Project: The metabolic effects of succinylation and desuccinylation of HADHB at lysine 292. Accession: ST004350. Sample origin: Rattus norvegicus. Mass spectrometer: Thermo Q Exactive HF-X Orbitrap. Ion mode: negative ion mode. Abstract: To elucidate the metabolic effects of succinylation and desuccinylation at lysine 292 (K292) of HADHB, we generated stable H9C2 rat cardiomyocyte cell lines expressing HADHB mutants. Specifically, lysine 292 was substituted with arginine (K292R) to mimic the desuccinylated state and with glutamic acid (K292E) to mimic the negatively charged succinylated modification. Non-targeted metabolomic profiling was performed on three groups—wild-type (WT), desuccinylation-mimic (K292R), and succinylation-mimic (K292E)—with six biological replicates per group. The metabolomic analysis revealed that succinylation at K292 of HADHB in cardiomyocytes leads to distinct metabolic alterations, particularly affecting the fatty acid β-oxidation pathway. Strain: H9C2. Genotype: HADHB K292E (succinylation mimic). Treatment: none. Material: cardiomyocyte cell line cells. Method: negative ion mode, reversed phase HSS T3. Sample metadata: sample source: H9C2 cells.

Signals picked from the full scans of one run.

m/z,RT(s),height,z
341.038,69,4.8e6,-
147.029,69,4.4e6,-
524.001,69,4.2e6,-
466.015,69,4.0e6,-
633.130,69,3.9e6,-
166.017,69,3.9e6,-
146.027,69,3.7e6,-
448.005,69,3.4e6,-
122.024,69,3.2e6,-
482.960,69,2.7e6,-
126.997,69,2.4e6,-
110.975,69,2.4e6,-
174.040,69,2.2e6,-
112.039,69,1.8e6,-
115.003,70,4.3e6,-
300.026,70,2.8e6,-
254.079,70,2.2e6,-
567.967,70,2.1e6,-
160.060,70,1.9e6,-
154.917,70,1.9e6,-
188.055,70,1.7e6,-
166.050,70,1.5e6,-
118.029,70,3.5e6,-
238.025,70,2.0e6,-
383.114,70,2.0e6,-
288.005,71,5.5e6,-
228.002,71,3.6e6,-
359.082,71,2.8e6,-
173.008,71,1.6e6,-
214.883,72,3.0e6,-
554.824,72,2.9e6,-
272.842,72,2.2e6,-
221.066,72,2.1e6,-
396.842,72,2.0e6,-
345.964,72,1.7e6,-
514.801,72,1.6e6,-
321.122,72,1.5e6,-
328.167,72,1.5e6,-
138.128,72,1.4e6,-
232.901,72,1.4e6,-
97.220,72,1.1e6,-
136.917,72,1.1e6,-
352.860,72,1.0e6,-
190.071,72,8.9e5,-
96.719,72,7.8e5,-
136.124,73,5.6e6,-
228.063,73,4.7e6,-
235.107,73,4.7e6,-
195.088,73,4.4e6,-
257.090,73,3.9e6,-
290.207,73,2.8e6,-
270.845,73,2.5e6,-
452.803,73,2.1e6,-
173.107,73,1.6e6,-
197.086,73,1.5e6,-
474.785,73,1.4e6,-
150.885,73,1.2e6,-
328.803,73,9.3e5,-
188.045,73,5.5e6,-
250.046,73,4.9e6,-
267.074,73,2.0e6,-
390.803,73,2.0e6,-
190.042,73,2.0e6,-
164.835,73,1.8e6,-
330.800,73,1.4e6,-
283.163,73,1.4e6,-
392.800,73,1.3e6,-
454.801,73,1.3e6,-
297.251,73,1.0e6,-
154.061,73,9.9e5,-
416.824,73,9.6e5,-
310.864,73,9.3e5,-
156.931,73,8.8e5,-
404.998,73,8.0e5,-
146.982,74,1.9e6,-
197.021,74,1.4e6,-
242.100,74,1.2e6,-
263.043,75,2.9e6,-
567.960,75,1.5e6,-
99.008,75,1.4e6,-
380.060,75,1.3e6,-
478.823,75,1.2e6,-
148.979,75,9.8e5,-
265.041,75,8.8e5,-
360.070,76,1.2e6,-
424.976,76,1.2e6,-
98.963,76,8.3e5,-
208.982,76,1.3e6,-
253.093,76,6.9e5,-
128.931,76,4.9e5,-
171.027,77,1.7e6,-
315.003,77,8.6e5,-
318.511,77,7.1e5,-
289.009,78,5.6e6,-
579.025,78,2.5e6,-
97.973,78,1.0e6,-
96.986,78,9.5e5,-
195.810,78,9.5e5,-
237.988,78,8.9e5,-
242.079,78,8.3e5,-
118.022,78,8.3e5,-
170.023,78,8.1e5,-
256.876,78,7.4e5,-
289.511,78,6.9e5,-
290.860,78,4.3e5,-
238.025,79,1.6e6,-
104.034,79,1.3e6,-
117.013,79,5.5e5,-
246.016,79,5.2e6,-
282.083,79,4.5e6,-
212.089,79,4.0e6,-
318.060,79,1.5e6,-
308.006,79,7.0e5,-
218.932,79,4.7e5,-
476.781,79,4.5e5,-
643.114,80,1.7e6,-
567.960,80,1.1e6,-
85.028,80,1.0e6,-
236.865,80,7.4e5,-
133.050,80,7.3e5,-
99.044,80,6.5e5,-
272.000,80,4.9e5,-
103.039,81,5.6e6,-
161.044,81,4.8e6,-
224.108,81,4.3e6,-
174.022,81,1.0e6,-
187.107,81,1.0e6,-
119.946,81,7.9e5,-
407.964,81,7.6e5,-
316.080,81,5.4e5,-
204.004,81,4.9e5,-
305.053,82,4.1e6,1
157.075,82,8.0e5,-
97.219,82,6.5e5,-
277.034,82,5.4e5,-
219.134,82,3.2e6,-
219.076,82,2.8e6,-
137.034,82,2.2e6,-
450.234,82,1.6e6,-
209.060,82,1.0e6,-
162.108,82,9.2e5,-
332.050,82,6.7e5,-
213.186,82,5.0e5,-
94.029,82,4.3e5,-
328.803,83,6.4e5,-
370.005,83,6.2e5,-
457.159,83,6.1e5,-
535.872,83,5.5e5,-
173.117,83,5.3e5,-
294.823,83,5.2e5,-
544.934,83,4.9e5,-
283.068,84,4.8e6,-
192.033,84,1.1e6,-
208.930,84,8.8e5,-
416.824,84,8.3e5,-
199.097,84,6.7e5,-
177.040,84,6.2e5,-
654.270,85,8.7e5,-
153.021,85,6.5e5,-
245.114,85,6.5e5,-
267.109,85,5.7e5,-
174.946,85,5.0e5,-
83.024,86,3.8e6,-
178.962,86,1.4e6,-
159.029,86,1.1e6,-
522.953,86,6.0e5,-
290.861,86,4.6e5,-
554.817,87,7.0e5,-
238.928,87,6.5e5,-
524.929,87,6.3e5,-
261.055,87,5.8e5,-
172.998,87,5.1e5,-
179.975,87,5.1e5,-
118.968,88,3.1e6,-
260.976,88,2.6e6,-
576.906,88,1.0e6,-
89.995,88,7.9e5,-
157.061,88,6.6e5,-
199.804,88,5.2e5,-
112.941,88,4.7e5,-
160.043,89,1.0e6,-
134.864,89,6.9e5,-
301.026,89,6.4e5,-
340.915,89,6.0e5,-
239.026,89,5.8e5,-
96.981,89,5.7e5,-
237.988,89,4.8e5,-
152.001,89,4.8e5,-
217.002,89,4.7e5,-
157.012,89,4.7e5,-
410.818,89,4.4e5,-
320.913,89,4.3e5,-
145.050,89,4.0e6,-
463.113,89,1.8e6,-
169.061,89,1.7e6,-
258.913,89,1.2e6,-
485.092,89,1.2e6,-
97.958,89,7.1e5,-
261.008,89,6.4e5,-
387.027,89,6.2e5,-
266.005,89,5.8e5,-
191.055,89,5.4e5,-
364.067,90,5.1e6,-
266.090,90,3.2e6,-
125.071,90,5.2e5,-
376.118,91,1.7e6,-
215.982,91,1.6e6,-
401.111,91,1.3e6,-
280.979,91,6.1e5,-
127.014,91,6.1e5,-
356.889,91,5.8e5,-
352.859,91,5.8e5,-
143.020,91,5.7e5,-
75.516,91,5.3e5,-
94.980,91,4.7e5,-
236.931,91,1.7e6,-
298.930,91,1.5e6,-
234.868,91,1.1e6,-
198.975,91,1.0e6,-
197.042,91,1.0e6,-
356.121,91,9.3e5,-
423.092,91,8.4e5,-
329.083,91,7.0e5,-
156.915,91,5.8e5,-
174.946,91,4.7e5,-
278.858,91,4.6e5,-
282.957,92,1.8e6,-
327.935,92,1.0e6,-
194.038,92,8.0e5,-
144.029,92,5.4e5,-
305.569,92,5.3e5,-
298.971,92,4.7e5,-
151.042,93,2.7e6,-
305.023,93,1.7e6,-
216.087,93,8.6e5,-
147.065,93,5.1e5,-
324.961,94,9.3e5,-
96.981,94,8.9e5,-
633.129,94,7.8e5,-
621.974,94,6.9e5,-
96.718,94,5.7e5,-
158.089,94,5.5e5,-
195.053,94,5.0e5,-
240.484,94,9.0e5,-
238.911,94,5.7e5,-
110.898,94,5.6e5,-
152.001,95,5.3e5,-
248.863,95,4.7e5,-
116.034,96,1.8e6,-
128.931,96,4.8e5,-
82.029,96,4.6e5,-
647.930,97,5.6e5,-
156.915,97,4.8e5,-
141.091,97,4.6e5,-
108.019,97,4.5e5,-
191.055,97,5.2e5,-
647.921,97,4.7e5,-
133.049,97,4.3e5,-
309.458,98,7.2e5,-
410.080,99,7.0e5,-
97.028,100,8.2e5,-
281.986,100,6.8e5,-
96.986,100,5.3e5,-
131.034,101,2.5e6,-
431.169,101,1.1e6,-
172.142,101,9.0e5,-
190.026,101,8.2e5,-
328.059,101,5.7e5,-
302.098,101,5.4e5,-
187.107,101,4.6e5,-
113.059,101,4.3e5,-
180.066,102,2.7e6,1
114.019,102,1.8e6,-
164.058,102,1.7e6,-
366.032,102,1.7e6,-
198.076,102,6.6e5,-
154.062,102,5.3e5,-
388.014,102,5.0e5,-
199.018,102,5.0e5,-
118.065,102,4.4e5,-
200.047,103,3.0e6,-
214.071,103,1.1e6,-
304.033,103,9.8e5,-
538.190,103,8.2e5,-
529.046,103,6.7e5,-
308.134,103,4.8e5,-
238.004,103,4.2e5,-
471.089,103,1.8e6,-
409.089,103,1.5e6,-
329.149,103,1.5e6,-
433.134,103,1.1e6,-
343.986,103,1.1e6,-
279.988,103,1.0e6,-
202.045,103,1.0e6,-
201.124,103,5.9e5,-
411.087,103,4.5e5,-
341.989,104,2.3e6,-
196.060,104,1.0e6,-
290.861,104,5.2e5,-
110.035,104,4.6e5,-
328.078,105,1.8e6,-
276.085,105,1.1e6,-
183.034,105,6.4e5,-
399.946,105,5.9e5,-
289.944,105,5.6e5,-
119.049,105,5.5e5,-
126.019,105,4.3e5,-
723.975,106,9.2e5,-
405.164,106,7.0e5,-
158.126,106,5.0e5,-
240.104,106,4.8e5,-
125.035,106,2.8e6,-
113.034,106,1.4e6,-
96.008,106,1.2e6,-
85.003,106,1.2e6,-
102.019,106,1.2e6,-
317.099,106,1.1e6,-
361.486,106,8.8e5,-
112.039,106,7.7e5,-
410.081,106,7.3e5,-
155.045,106,5.0e5,-
141.029,106,5.0e5,-
259.022,106,4.5e5,-
293.054,107,4.9e6,1
403.996,107,1.6e6,-
549.953,107,9.2e5,-
147.011,107,9.1e5,-
279.056,107,8.1e5,-
463.997,107,5.9e5,-
461.947,107,5.1e5,-
107.024,107,4.9e5,-
283.454,108,4.0e6,2
277.060,108,2.0e6,-
278.114,108,6.0e5,-
625.948,108,5.6e5,-
377.033,108,5.3e5,-
94.029,108,5.1e5,-
386.035,108,4.9e5,-
330.800,108,4.5e5,-
241.082,109,9.5e5,-
507.991,109,7.4e5,-
157.013,109,6.2e5,-
231.044,110,9.7e5,-
199.058,110,8.8e5,-
175.013,110,5.2e5,-
166.016,110,4.6e5,-
110.898,110,4.3e5,-
298.930,111,9.4e5,-
258.913,111,8.9e5,-
187.001,111,4.4e5,-
618.922,112,8.3e5,-
185.056,112,6.2e5,-
165.066,112,4.3e5,-
387.027,112,6.1e5,-
152.001,112,6.0e5,-
238.928,112,5.4e5,-
94.980,112,5.1e5,-
173.045,112,4.7e5,-
265.093,113,4.3e6,-
118.058,113,1.0e6,-
112.998,113,5.6e5,-
528.974,113,4.9e5,-
340.915,113,4.7e5,-
97.973,113,4.5e5,-
567.917,114,1.5e6,-
301.070,114,1.0e6,-
137.072,114,8.7e5,-
316.421,114,5.8e5,-
284.453,114,5.3e5,-
259.130,115,7.8e5,-
416.057,115,5.0e5,-
155.034,115,4.6e5,-
236.865,115,4.4e5,-
96.981,115,4.3e5,-
223.018,115,4.3e6,-
394.074,115,2.2e6,1
506.991,115,1.8e6,-
165.018,115,1.6e6,-
308.957,116,2.0e6,-
558.901,116,1.6e6,-
374.039,116,6.3e5,-
126.030,116,4.4e5,-
527.970,117,2.8e6,-
495.102,117,2.3e6,2
140.034,117,5.8e5,-
194.955,117,4.8e5,-
108.044,117,4.7e5,-
252.490,118,3.0e6,-
144.102,118,1.6e6,-
165.031,118,4.9e5,-
686.138,118,3.2e6,1
352.064,118,1.4e6,-
405.164,118,1.1e6,-
297.945,118,8.7e5,-
91.029,118,8.2e5,-
336.017,118,7.5e5,-
355.083,118,6.7e5,-
123.008,118,6.7e5,-
330.116,118,6.1e5,-
303.082,118,5.9e5,-
